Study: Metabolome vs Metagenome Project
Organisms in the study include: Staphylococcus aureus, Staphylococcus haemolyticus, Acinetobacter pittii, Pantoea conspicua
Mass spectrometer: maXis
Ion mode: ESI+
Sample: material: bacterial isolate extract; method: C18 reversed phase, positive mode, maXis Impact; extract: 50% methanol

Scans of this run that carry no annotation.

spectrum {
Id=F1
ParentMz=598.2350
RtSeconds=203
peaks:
84.0725,30
86.0876,25
103.0443,21
110.0616,57
120.0701,100
129.0911,98
130.0428,21
136.0646,45
171.0622,20
183.1335,33
187.0910,21
189.0700,27
199.1280,19
201.1056,24
203.0455,18
209.0850,27
211.1257,33
229.0981,18
230.1174,51
240.1143,27
244.1072,25
261.1357,24
271.0352,30
309.1539,26
517.2538,32
539.2195,26
547.2651,21
565.2677,39
}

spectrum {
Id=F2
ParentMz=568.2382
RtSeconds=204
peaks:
84.0347,2
120.0678,4
129.0881,3
132.0876,2
167.0640,4
169.1163,100
170.1191,13
195.0560,5
197.1077,37
198.1113,4
213.0650,7
223.0460,2
227.0782,3
231.1471,7
232.1488,2
241.0571,11
255.0709,8
292.0996,7
295.0941,2
310.1810,2
320.0898,3
328.1885,28
329.1892,8
338.0995,33
339.1005,8
409.1642,15
410.1680,2
437.1559,7
}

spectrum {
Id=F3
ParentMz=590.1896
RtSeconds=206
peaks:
86.0829,7
110.0531,4
120.0628,6
129.0445,5
129.0814,15
148.0385,6
150.0317,5
169.0712,4
183.0836,10
187.1154,16
201.0937,10
215.1069,8
226.1215,8
229.0820,6
231.0805,5
237.0852,31
243.0970,6
263.0254,9
350.1511,41
351.1546,11
357.0868,4
378.0696,14
431.1243,8
459.1112,5
477.1223,61
478.1256,17
479.1296,5
590.1889,100
}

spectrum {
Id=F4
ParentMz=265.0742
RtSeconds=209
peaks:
96.9334,2
107.0484,3
110.0639,3
120.0691,3
154.0437,2
167.0458,12
182.0771,3
185.0545,17
195.0341,2
205.0600,9
205.9965,3
206.0659,100
207.0730,36
208.0774,4
209.0636,2
209.0867,5
218.0656,3
219.0730,30
220.0764,5
220.1595,3
235.0660,7
236.0674,4
237.0804,4
246.0610,3
247.0655,43
248.0711,10
249.0766,2
265.0737,78
}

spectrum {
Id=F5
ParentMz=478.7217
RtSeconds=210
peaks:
84.0734,24
86.0882,12
99.0815,15
120.0704,37
127.0745,25
129.0906,100
130.0538,28
136.0623,19
141.0907,25
152.0565,13
155.1049,12
159.0774,72
167.0675,21
169.0624,12
169.0828,12
186.1075,47
187.0701,23
187.1279,15
200.1228,33
209.0761,12
212.0862,19
226.0990,15
240.1138,20
243.1211,13
272.1509,15
276.1304,15
296.1119,22
338.1184,15
}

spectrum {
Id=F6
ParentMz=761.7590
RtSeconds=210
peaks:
86.0887,9
102.0465,8
120.0715,13
129.0901,21
130.0391,12
148.0466,32
155.0661,8
185.0762,23
186.1074,8
213.0692,50
215.1203,23
217.0637,12
241.0612,11
243.1137,9
245.0558,32
259.0695,33
270.0853,10
277.0804,12
302.1472,10
342.0989,41
358.1308,15
374.0867,12
392.0960,10
417.1404,8
471.1275,14
487.1607,8
489.1400,100
490.1405,18
}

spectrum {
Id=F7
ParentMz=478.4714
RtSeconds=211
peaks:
84.0730,58
86.0893,22
120.0699,29
127.0753,44
129.0908,100
130.0533,39
132.0695,17
139.0720,15
141.0909,21
159.0773,71
167.0689,22
169.0815,16
170.0450,20
184.0920,26
185.0503,15
186.1082,33
187.0733,23
197.0731,15
200.1241,29
201.1071,21
208.0959,15
212.0822,17
226.0965,22
255.1278,17
272.1515,19
276.1324,18
296.1126,30
343.1303,22
}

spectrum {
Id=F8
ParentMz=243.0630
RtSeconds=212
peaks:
91.0461,5
103.0419,12
104.0439,3
116.0346,7
118.0530,8
128.0342,4
130.0508,16
134.0504,3
145.0609,43
146.0655,4
148.0579,4
157.0520,7
170.0544,36
171.0554,5
172.0695,93
173.0726,15
174.0836,4
182.0537,3
190.0780,5
197.0622,7
198.0462,100
199.0483,21
200.0611,17
201.0645,4
216.0537,44
217.0561,3
241.1383,3
243.0625,35
}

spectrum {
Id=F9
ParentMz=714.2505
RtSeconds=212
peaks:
84.0708,27
104.0412,39
120.0687,30
129.0887,100
130.0355,17
143.0664,23
148.0437,17
157.0444,24
171.0578,17
174.0702,64
184.0531,34
191.0659,25
202.0621,94
203.1015,27
217.0619,21
235.0861,16
242.1610,20
244.1053,22
245.0517,15
245.0879,18
276.1274,55
315.0787,35
316.0702,16
333.0871,70
365.1181,17
389.1975,16
392.1046,24
608.1566,21
}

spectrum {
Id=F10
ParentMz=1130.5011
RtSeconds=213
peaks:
171.0900,9
197.1085,10
268.1377,22
339.1631,18
339.1969,12
367.1989,20
438.2283,20
439.2367,15
471.2097,13
501.1958,16
513.2499,100
514.2524,27
547.2336,22
573.2419,12
580.2816,10
584.2773,27
590.2695,11
600.2509,10
618.2603,54
619.2639,14
814.3637,22
885.3915,27
966.4357,11
984.4504,29
985.4524,17
1055.4824,14
1056.4821,12
1130.5013,97
}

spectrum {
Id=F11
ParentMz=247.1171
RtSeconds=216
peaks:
85.0307,7
91.0436,16
92.0485,3
93.0590,3
103.0423,23
104.0455,3
105.0584,9
106.0591,3
113.0214,25
114.0271,3
117.0563,13
118.0517,5
119.0577,6
120.0672,100
121.0697,14
129.0555,6
130.0516,8
131.0554,7
132.0655,5
142.0616,8
156.0713,10
157.0857,5
159.0865,3
174.1081,64
175.1124,7
184.0890,3
202.0973,6
219.1255,6
}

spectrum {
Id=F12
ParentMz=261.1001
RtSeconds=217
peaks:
91.0470,2
115.0435,7
116.0451,4
117.0469,10
118.0541,29
119.0591,2
130.0536,42
131.0558,3
132.0688,49
133.0703,5
142.0524,16
143.0578,7
144.0681,30
145.0696,2
146.0469,79
147.0510,11
159.0774,100
160.0801,9
161.0815,2
169.0636,4
170.0445,35
170.0819,2
171.0493,2
187.0714,3
188.0539,64
189.0562,7
190.0595,3
215.0969,2
}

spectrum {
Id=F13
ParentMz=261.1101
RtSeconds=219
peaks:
84.0405,15
98.9911,9
115.0493,9
117.0623,9
118.0578,42
119.0638,12
130.0588,33
132.0729,43
133.0832,16
140.0433,8
142.0560,34
144.0742,17
145.0119,8
146.0521,78
159.0837,100
160.0866,22
167.0353,8
169.0700,12
170.0519,36
173.9576,8
180.0161,9
188.0616,67
189.0645,13
205.9602,10
207.1344,9
209.0876,8
215.1051,10
217.0789,17
}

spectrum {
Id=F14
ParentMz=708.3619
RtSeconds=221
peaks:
86.0977,30
110.0741,41
120.0828,53
129.1049,59
136.0795,100
137.0799,25
148.0642,35
155.0857,36
159.0946,32
171.1196,27
185.0983,48
201.1288,35
207.1190,24
213.0938,26
215.1452,86
229.1255,26
237.1407,43
243.1405,48
295.1366,33
311.1328,41
382.1925,33
382.6879,27
449.2166,78
450.2168,36
513.2258,43
547.2648,31
586.7902,44
587.2868,43
}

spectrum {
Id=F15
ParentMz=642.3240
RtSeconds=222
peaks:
84.0843,42
86.0987,61
110.0717,32
120.0833,92
129.1058,100
136.0814,40
147.1187,33
159.0955,76
159.1182,60
167.0889,36
169.1001,38
173.1331,91
183.1553,33
184.1100,33
185.1013,31
187.1128,67
195.0817,27
201.1292,45
209.1001,46
211.1157,29
212.1102,57
226.1232,49
228.1411,57
244.1364,29
261.1630,92
282.1902,35
341.1953,35
358.2186,91
}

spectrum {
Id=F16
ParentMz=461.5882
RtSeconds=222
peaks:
84.0832,12
86.0990,25
93.0467,11
110.0742,100
112.0896,15
120.0843,67
129.1055,27
136.0808,11
138.0700,12
141.0716,17
143.1212,15
148.0675,12
159.0810,20
187.0757,23
213.0945,22
239.1257,14
244.1007,16
245.1400,11
267.1183,18
285.1286,69
286.1278,12
287.1602,63
288.1626,20
304.1851,43
305.1905,15
389.2794,22
400.2495,16
417.2684,21
}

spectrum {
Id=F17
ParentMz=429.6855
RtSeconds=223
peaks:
84.0387,18
84.0779,17
110.0650,20
119.0432,12
120.0760,24
129.0979,50
132.0939,12
143.1088,12
152.1353,15
175.1097,13
201.1104,11
240.0020,14
244.1153,12
258.1063,32
268.1430,16
281.1418,27
301.1397,76
323.6504,27
336.6576,100
337.1587,51
337.6620,23
356.1676,12
358.1587,13
373.1530,13
381.1622,23
381.6567,12
383.1626,12
389.1962,17
}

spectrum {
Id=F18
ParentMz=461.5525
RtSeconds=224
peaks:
86.0921,42
102.0500,16
110.0664,100
115.0806,30
120.0748,73
121.0811,17
129.0974,28
136.0675,17
138.0631,18
141.0589,16
143.1105,28
159.0694,18
165.0965,22
185.0427,15
187.0623,32
188.0666,17
193.1253,17
213.0785,18
227.1001,18
245.1170,18
267.0959,29
285.1056,90
286.1143,17
287.1379,74
288.1384,36
304.1630,60
389.2490,17
417.2401,19
}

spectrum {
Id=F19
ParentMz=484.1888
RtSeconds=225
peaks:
84.0412,28
84.0757,49
86.0914,24
110.0673,31
120.0738,35
129.0969,100
130.0414,23
136.0697,81
141.0961,29
143.1118,95
155.1098,41
171.1023,47
183.1039,29
186.1140,71
187.1352,29
195.1037,22
200.1317,59
201.1165,31
228.1268,30
229.1067,22
244.0720,30
258.0743,26
259.1273,24
317.2011,23
322.1296,25
343.0877,23
429.1234,36
455.1458,30
}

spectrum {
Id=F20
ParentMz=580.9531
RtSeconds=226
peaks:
84.0778,18
86.0928,15
101.0655,15
102.0516,19
119.0751,14
120.0744,100
129.0968,73
130.0442,21
148.0556,20
159.1052,54
160.1094,21
169.0881,15
169.1252,14
181.0922,14
184.1006,13
186.1171,14
187.0990,57
196.1354,13
197.1180,19
199.0983,15
202.1091,15
219.1390,19
226.1077,13
230.1043,42
295.1155,22
296.1138,15
343.1857,14
416.1959,16
}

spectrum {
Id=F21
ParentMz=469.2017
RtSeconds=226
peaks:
84.0763,18
102.0492,13
110.0662,21
116.0659,14
127.0528,13
129.0961,19
130.0450,35
136.0700,18
148.0536,43
157.0893,17
159.1049,24
161.0390,17
169.1260,34
183.1077,15
189.0318,100
190.0354,16
191.0258,20
197.1179,25
200.1328,15
209.1203,14
211.1353,16
235.0835,30
237.1154,14
254.1376,21
272.1016,47
274.0988,15
285.1440,14
400.1566,18
}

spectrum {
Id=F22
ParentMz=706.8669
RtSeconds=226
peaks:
86.0986,45
87.0585,24
102.0587,23
120.0849,33
129.1077,63
132.0824,21
136.0800,100
143.1226,85
148.0663,47
171.1182,86
197.1372,27
200.1473,58
201.1322,25
217.1406,22
226.0901,22
229.1281,26
240.1439,27
242.1575,26
243.1196,41
245.1234,56
251.1150,28
261.1532,45
279.1080,32
285.1669,100
299.1841,21
350.1476,22
370.2599,21
398.2541,44
}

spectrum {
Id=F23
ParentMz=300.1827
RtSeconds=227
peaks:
86.0966,8
92.0529,3
99.0218,4
103.0559,5
110.0758,3
123.0959,3
125.1023,3
130.0699,100
131.0735,15
132.0869,9
140.1139,3
141.1197,4
144.0874,4
145.0568,3
159.0597,3
159.0971,11
181.0709,3
183.1156,3
192.0373,5
199.0936,4
199.1208,3
205.0753,3
213.1298,4
224.0420,3
241.0935,5
243.1586,3
260.1351,3
289.1497,3
}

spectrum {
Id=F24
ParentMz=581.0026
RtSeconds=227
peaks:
84.0842,24
86.0992,31
102.0571,27
110.0764,24
120.0857,100
121.0875,19
129.1069,88
130.0702,13
136.0795,15
148.0681,34
159.1186,75
169.1026,16
173.0981,14
173.1336,15
183.1208,14
186.1320,17
187.1136,40
187.1501,15
199.0786,13
200.1464,14
201.1300,27
207.1213,16
209.0996,25
219.1564,20
230.1226,23
231.1306,14
233.1734,13
295.1395,24
}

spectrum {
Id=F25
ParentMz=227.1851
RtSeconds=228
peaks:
84.0851,10
86.0998,34
97.0458,10
98.1020,33
99.1031,18
114.0478,15
114.0938,48
132.0951,10
143.1230,9
154.1656,100
155.0800,16
155.1718,17
156.0843,15
170.0601,11
180.0274,10
181.0811,24
182.0343,10
182.0904,82
182.1598,59
183.0947,43
184.1032,22
186.1258,10
193.0860,13
199.1837,23
200.1071,10
212.8981,10
224.0246,10
225.1482,29
}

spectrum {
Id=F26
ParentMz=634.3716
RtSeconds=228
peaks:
86.1009,49
102.0602,32
116.0741,28
120.0862,60
127.0916,36
129.1072,56
136.0810,35
148.0667,27
155.0872,90
155.1248,69
169.1405,71
183.1571,65
185.1714,38
197.1358,28
201.1298,31
203.1297,52
205.0887,45
211.1544,100
228.1437,30
254.1626,32
284.1006,41
299.1809,38
301.1268,53
310.2259,46
319.1371,36
414.2165,78
499.3074,32
550.3229,34
}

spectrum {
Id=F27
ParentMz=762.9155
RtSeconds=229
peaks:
86.1004,49
101.0747,45
102.0613,38
104.0555,37
120.0857,98
129.1075,100
136.0831,48
140.0751,39
143.0903,49
145.0657,36
148.0661,34
157.1392,92
170.0607,42
171.0865,72
173.1372,43
183.1558,43
185.1367,57
196.0781,34
199.0798,49
201.1323,53
205.0906,89
226.1297,45
229.1310,49
240.1452,44
247.1573,41
318.1798,36
760.4100,34
762.9262,41
}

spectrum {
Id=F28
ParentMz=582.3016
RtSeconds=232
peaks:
84.0774,24
86.0924,17
101.0658,16
102.0516,13
116.0646,19
119.0435,14
120.0761,29
129.0967,54
134.0391,31
136.0704,100
141.0955,13
183.1429,32
189.0810,18
196.1331,13
197.1212,14
205.0746,30
211.1370,19
227.1662,12
228.1267,24
228.1648,12
243.1011,27
326.1583,22
339.1517,15
356.1757,52
407.2126,15
455.1950,18
456.1954,16
469.2596,15
}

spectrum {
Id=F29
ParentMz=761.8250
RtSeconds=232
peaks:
86.0931,48
120.0763,85
129.0962,55
143.0751,30
145.0537,72
148.0548,26
155.0778,26
159.0717,31
169.1250,45
173.1202,28
177.0802,73
183.1439,27
185.1225,35
197.1220,51
199.1724,35
216.0891,56
244.1205,29
251.0932,36
279.0862,56
305.1315,37
310.2026,31
385.1231,100
418.2107,32
456.1917,38
484.1867,60
614.3265,26
615.3240,27
680.2972,27
}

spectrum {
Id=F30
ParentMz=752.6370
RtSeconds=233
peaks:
84.0714,19
86.0876,20
120.0693,16
129.0894,100
136.0621,58
137.0666,14
143.0659,18
183.1300,17
187.1247,17
198.1053,13
199.1606,18
201.1064,12
211.1235,13
216.1143,15
226.0960,18
227.1532,17
237.1005,28
244.1051,24
245.0543,13
265.0911,19
282.1570,14
287.1434,15
297.0773,32
309.1255,12
386.1986,20
444.1987,11
485.2543,12
664.2546,13
}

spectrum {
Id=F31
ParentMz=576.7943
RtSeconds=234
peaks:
84.0375,23
84.0730,23
86.0857,44
102.0444,27
110.0583,24
120.0681,39
129.0895,100
130.0390,24
136.0628,16
155.0666,21
156.0631,21
169.1149,16
171.0895,16
186.1063,27
199.1596,19
201.1025,20
226.0985,22
242.1296,16
244.1033,18
263.0760,19
263.1098,21
268.1385,17
329.1529,19
333.0287,37
383.1518,23
384.1597,19
496.2255,29
574.2580,19
}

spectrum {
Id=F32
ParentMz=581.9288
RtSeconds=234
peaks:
84.0358,19
84.0730,27
86.0889,19
102.0451,18
110.0582,26
115.0730,27
116.0605,15
120.0678,86
129.0898,100
130.0388,32
130.0903,17
134.0286,25
136.0624,86
137.0657,18
143.0644,15
187.1255,17
189.0470,16
207.0918,18
208.0880,15
209.0735,15
212.0795,17
214.1331,15
219.1263,26
249.0744,15
333.0306,22
341.1129,16
356.1564,19
448.2061,16
}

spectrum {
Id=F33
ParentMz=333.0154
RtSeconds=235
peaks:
92.0348,8
110.0526,15
129.0806,13
136.0615,9
137.0392,11
140.0574,9
156.0530,25
157.0571,13
159.0674,12
178.0734,8
179.0988,9
197.0514,9
202.0088,13
203.0002,10
207.0490,9
216.0019,8
218.9921,8
233.0388,11
233.8589,8
240.0827,9
253.0506,13
256.9995,8
266.0741,13
311.0410,8
329.1104,8
331.1042,15
331.1562,29
333.0139,100
}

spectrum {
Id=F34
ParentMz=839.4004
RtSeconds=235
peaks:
86.0836,18
141.0820,13
157.1093,13
169.0720,22
183.1235,47
185.1031,15
211.1143,37
227.1418,32
282.1412,100
283.1429,16
298.1700,19
310.1315,15
311.0342,17
351.1599,21
353.1670,19
367.2137,19
395.2070,61
396.2082,15
466.2311,15
480.2825,14
508.2742,17
542.2385,76
543.2423,23
579.2997,30
580.3087,14
613.2677,22
692.3727,17
839.4005,31
}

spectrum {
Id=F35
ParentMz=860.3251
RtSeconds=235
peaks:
120.0608,18
129.0829,28
148.0387,17
157.0717,19
171.0520,18
185.1377,29
188.0757,19
189.0604,34
311.0363,21
318.0946,26
351.1509,34
361.1381,18
389.1216,17
403.1776,18
431.1746,18
457.1682,18
474.2018,17
531.2137,17
559.2053,18
560.2140,18
573.2509,18
644.2822,28
645.2854,17
672.2740,54
673.2776,31
676.2683,16
790.2911,17
860.3229,100
}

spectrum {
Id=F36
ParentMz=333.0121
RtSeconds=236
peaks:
86.0650,10
86.0816,12
87.0285,11
106.0705,10
120.0613,19
129.0793,14
131.0544,9
132.0576,10
133.0348,9
139.0298,9
142.0366,9
154.9145,9
156.0528,23
159.9839,9
196.0533,9
213.0997,11
222.0490,9
230.0111,15
237.0529,10
246.0613,13
258.0111,9
269.1507,9
276.0769,10
277.0442,11
283.0799,9
302.0271,10
331.1548,17
333.0099,100
}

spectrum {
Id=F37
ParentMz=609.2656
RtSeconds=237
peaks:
84.0667,5
86.0849,5
110.0549,4
120.0631,7
129.0817,10
136.0553,6
143.0586,7
155.0583,4
183.0483,9
183.1202,35
184.1222,12
191.0580,5
211.1123,4
217.0995,4
231.1361,6
238.0827,7
266.0718,71
267.0749,9
311.0406,5
333.0118,8
351.1478,100
352.1511,19
353.1532,7
379.1366,22
380.1371,14
450.1980,7
478.1913,10
479.1899,4
}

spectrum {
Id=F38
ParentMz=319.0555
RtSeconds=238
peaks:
81.0565,1
96.0804,3
105.0686,3
106.0666,3
109.1011,1
123.0653,3
124.0746,11
131.0946,1
133.9966,2
134.0596,100
135.0627,8
136.0629,2
137.0468,1
150.0558,2
152.0702,89
153.0746,7
154.0747,1
155.8274,1
156.0086,1
162.0887,1
167.9925,6
168.9960,1
218.1117,1
255.0634,1
258.0762,1
274.0993,1
284.2092,1
304.0266,1
}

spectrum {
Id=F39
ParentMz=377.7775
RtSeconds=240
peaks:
98.0733,5
103.0655,4
105.0835,5
120.0967,21
128.0865,4
129.1199,4
169.1558,100
170.1581,11
171.1008,4
171.1722,7
181.1511,4
183.0851,6
184.1653,6
195.1397,6
197.1539,92
198.1589,12
217.1590,4
263.1728,21
264.1773,4
268.2409,4
294.2199,13
295.2265,5
296.2356,66
297.2374,9
298.2471,5
360.2367,6
365.2991,8
367.3199,8
}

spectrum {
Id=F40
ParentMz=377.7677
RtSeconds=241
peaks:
84.0903,12
95.0696,12
110.0815,11
120.0939,15
129.1147,14
131.0953,9
155.1305,9
169.1505,99
170.1541,13
172.0976,8
183.0782,11
191.1106,10
195.1274,9
196.0624,9
197.1492,100
209.1212,8
220.0925,9
263.1674,17
294.2115,16
295.2186,8
296.2270,56
303.1734,9
313.1322,9
313.2381,11
330.1984,10
356.1750,9
359.1430,10
367.3050,14
}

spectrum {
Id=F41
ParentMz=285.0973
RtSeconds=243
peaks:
111.0544,3
118.0500,5
139.0490,5
141.0810,4
152.0218,3
167.0477,5
168.0714,5
169.0770,9
185.0736,4
186.0816,3
196.0682,4
197.0747,15
198.0768,3
211.0912,2
213.0708,4
214.0774,6
225.0724,18
226.0788,6
229.1046,13
230.1075,3
242.0755,40
243.0774,6
253.0685,3
254.0757,2
257.1001,4
270.0730,68
271.0759,16
285.0974,100
}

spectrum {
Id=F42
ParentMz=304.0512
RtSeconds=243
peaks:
84.0859,7
91.0614,4
92.0639,5
110.0778,5
112.0829,4
112.1201,4
120.0899,6
121.0918,6
130.0746,8
136.0849,5
140.0578,12
140.0932,4
141.0631,4
175.9571,4
184.0375,17
191.1115,4
198.1125,5
212.0329,26
212.1259,6
213.0372,10
227.9323,4
240.0293,100
241.0336,14
257.9477,4
258.0428,27
268.0229,8
286.0979,6
302.1558,5
}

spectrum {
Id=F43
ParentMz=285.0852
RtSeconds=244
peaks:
84.0843,5
91.0555,3
123.1204,3
124.0175,3
125.0262,4
130.0914,6
133.0318,4
139.0419,4
141.0729,5
145.0321,3
152.0148,3
157.0709,3
167.0378,5
168.0613,8
169.0711,12
196.0576,5
197.0663,11
213.0619,4
214.0684,8
225.0612,19
229.0931,19
242.0657,34
243.0693,5
253.0564,6
257.0898,4
270.0610,81
271.0627,14
285.0850,100
}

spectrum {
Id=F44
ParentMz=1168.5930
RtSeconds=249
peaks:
169.1370,40
177.0881,21
185.1683,14
197.1307,93
213.1613,23
216.0990,18
229.1040,16
234.1132,22
259.0956,17
287.1404,16
305.1496,24
310.2171,53
353.2601,14
381.2532,28
385.1405,29
418.2346,39
484.2091,22
597.3795,18
598.3782,17
614.3575,100
615.3585,37
811.8803,14
813.4586,19
1016.0305,14
1091.5540,15
1097.5591,22
1098.5509,14
1168.5957,37
}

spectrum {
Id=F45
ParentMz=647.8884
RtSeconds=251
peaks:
86.0984,11
87.1050,10
120.0830,15
126.0570,19
126.0966,10
129.1068,19
136.0801,17
155.1260,11
183.1543,14
187.0778,10
197.1329,14
201.1288,12
209.1013,10
211.1475,18
212.1117,12
217.1355,12
229.1224,9
230.1211,17
245.1351,12
263.1464,98
264.1514,20
312.2004,14
331.1679,10
360.2003,100
361.2067,22
362.2112,10
523.3049,19
541.3109,14
}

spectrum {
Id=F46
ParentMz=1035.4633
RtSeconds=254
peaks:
201.1174,16
213.1575,21
244.0837,17
245.0722,16
247.1402,17
261.1517,11
262.0974,60
286.1339,100
287.1378,20
340.1811,15
357.2134,12
371.2217,59
372.2231,12
385.2021,53
386.2071,11
399.2164,41
470.2899,16
498.2822,30
499.2843,14
532.2610,20
631.3293,12
645.3494,12
646.3505,14
744.4262,13
873.4497,13
874.4635,16
986.5386,14
1035.4635,37
}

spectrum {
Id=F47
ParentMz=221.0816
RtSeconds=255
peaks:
108.0115,3
109.0135,35
110.0153,5
111.0113,6
117.0602,12
123.0186,3
124.0256,7
134.0094,3
135.0210,4
136.0253,35
137.0260,7
148.0826,3
149.0316,4
150.0420,57
150.9460,3
151.0406,9
160.0245,3
163.0396,3
175.0393,8
176.0444,7
177.0539,100
178.0566,14
179.0496,5
189.0548,8
190.0664,4
203.0694,4
219.0627,5
221.0818,100
}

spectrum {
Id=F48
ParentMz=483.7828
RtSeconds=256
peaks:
120.0833,17
129.1070,8
140.0749,26
167.0878,10
169.1391,96
170.1418,13
184.1437,9
185.0982,12
195.1192,8
197.1346,97
198.1365,11
263.1468,100
264.1481,19
268.2083,9
292.1372,19
294.1892,10
296.2059,70
297.2109,14
310.1493,24
311.1549,8
360.2023,52
361.2062,9
367.2788,10
381.2241,28
393.2620,23
395.2766,30
396.2800,10
409.2216,27
}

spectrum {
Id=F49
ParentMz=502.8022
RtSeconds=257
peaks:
120.0951,100
121.0995,8
213.1492,10
251.1405,9
287.1738,23
309.1885,14
323.2072,16
335.7038,12
349.7054,13
358.7113,19
359.2128,8
371.7226,13
380.7271,12
384.2357,14
396.7507,8
398.2394,8
407.2440,39
407.7449,18
420.2050,11
420.2476,13
429.2589,50
429.7616,22
430.2580,16
474.2588,19
480.7863,15
481.2874,10
493.7913,9
502.8012,36
}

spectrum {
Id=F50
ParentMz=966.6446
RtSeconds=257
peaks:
126.0687,1
169.1542,2
195.1366,2
197.1515,2
263.1706,13
264.1727,3
268.2339,1
296.2328,1
310.1762,3
360.2353,100
361.2378,21
362.2402,2
381.2591,4
382.2619,1
409.2572,12
410.2605,3
459.3148,3
460.3165,1
480.3379,5
481.3398,1
508.3377,17
509.3385,5
510.3441,1
607.4183,7
608.4188,3
}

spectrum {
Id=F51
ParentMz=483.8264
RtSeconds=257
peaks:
98.0712,8
120.0963,11
140.0866,26
169.1536,100
170.1572,12
171.1702,8
185.1135,11
195.1349,11
197.1523,81
198.1552,14
263.1708,100
264.1713,21
266.1456,11
268.2334,13
292.1648,14
294.2161,13
296.2321,72
297.2350,16
310.1764,28
360.2339,68
361.2373,9
367.3127,11
381.2587,28
393.2963,12
395.3108,38
396.3156,8
409.2585,28
410.2597,7
}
